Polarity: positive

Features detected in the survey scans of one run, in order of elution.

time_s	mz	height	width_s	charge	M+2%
362	1308.989	1.5e1	4	-	-
362	1286.148	1.1e1	4	-	-
362	982.980	2.3e1	5	-	-
363	807.343	1.6e1	5	-	-
363	743.161	1.5e1	7	-	-
364	775.223	1.0e2	6	-	-
364	1048.187	1.6e1	4	-	-
365	331.087	6.8e1	5	-	-
365	827.284	3.1e1	2	-	-
366	100.507	1.7e1	5	-	-
367	629.129	4.8e1	5	-	-
367	114.979	1.0e1	4	-	-
368	1209.839	1.6e1	6	-	-
368	207.078	1.1e1	3	-	-
368	1314.526	8.1e0	3	-	-
368	186.962	5.0e1	13	-	-
370	111.020	7.7e1	24	-	-
370	1048.382	2.0e1	5	-	-
370	130.970	6.8e1	12	-	-
370	186.960	4.7e1	3	-	-
370	115.964	2.0e1	6	-	-
370	1466.541	1.0e1	5	-	-
371	114.973	1.1e1	5	-	-
371	139.027	1.0e1	6	-	-
371	1466.818	7.1e0	4	-	-
372	110.023	1.8e1	5	-	-
372	102.086	8.3e0	5	-	-
372	685.216	1.4e1	5	-	-
373	169.974	1.1e1	5	-	-
373	115.075	2.4e1	3	-	-
373	111.984	2.3e1	6	-	-
374	100.512	1.8e1	3	-	-
374	114.966	1.0e1	12	-	-
376	1123.402	1.6e1	5	-	-
377	509.159	4.3e1	5	-	-
377	115.971	1.9e1	4	-	-
378	482.321	2.2e1	3	-	-
379	161.134	1.6e1	3	-	-
379	715.310	1.4e1	3	-	-
379	179.150	2.9e1	4	-	-
380	128.953	6.3e1	7	-	-
381	683.385	2.6e1	4	-	-
381	413.169	1.3e1	6	-	-
382	130.971	7.8e1	8	-	-
383	761.216	6.1e0	4	-	-
384	102.092	8.1e0	3	-	-
385	111.020	7.4e1	12	-	-
385	1051.959	1.0e1	3	-	-
386	605.315	2.9e1	5	-	-
386	110.018	2.2e1	8	-	-
386	143.969	9.1e0	4	-	-
386	149.135	1.9e1	3	-	-
386	809.228	7.1e0	5	-	-
387	171.995	1.5e1	4	-	-
388	419.109	7.8e1	5	-	-
388	111.513	6.1e0	4	-	-
388	420.096	2.2e1	3	-	-
389	169.985	2.4e1	4	-	-
389	112.016	3.8e1	21	-	-
390	159.973	1.6e1	11	-	-
391	100.511	2.0e1	17	-	-
391	145.940	1.3e1	5	-	-
392	100.507	1.5e1	5	-	-
394	126.965	8.1e0	3	-	-
395	186.958	4.1e1	5	-	-
395	114.974	1.4e1	5	-	-
396	563.285	1.2e1	7	-	-
396	169.986	1.7e1	3	-	-
396	158.008	1.0e1	6	-	-
397	549.311	6.1e1	5	-	-
397	567.329	2.7e1	2	-	-
397	156.971	1.4e1	5	-	-
397	389.246	7.1e0	5	-	-
399	128.952	6.2e1	4	-	-
399	764.431	2.8e1	3	-	-
399	1462.471	9.6e0	4	-	-
400	301.258	3.1e1	4	-	-
400	141.964	6.5e1	7	-	-
400	111.983	2.8e1	6	-	-
400	110.017	2.5e1	10	-	-
400	241.886	1.6e1	7	-	-
400	112.953	1.1e1	4	-	-
401	130.971	8.3e1	24	-	-
403	169.979	2.0e1	5	-	-
403	171.999	2.0e1	3	-	-
403	114.976	1.6e1	11	-	-
405	171.997	1.8e1	6	-	-
405	113.968	7.0e1	6	-	-
405	159.968	1.7e1	4	-	-
406	112.012	3.9e1	3	-	-
407	100.510	1.9e1	6	-	-
407	102.090	8.0e0	5	-	-
407	115.968	2.1e1	3	-	-
408	1462.118	1.8e1	4	-	-
408	925.282	1.1e1	4	-	-
409	801.296	1.0e1	4	-	-
409	128.956	7.1e1	17	-	-
409	143.967	1.7e1	5	-	-
409	1469.623	8.1e0	4	-	-
410	331.081	1.4e1	4	-	-
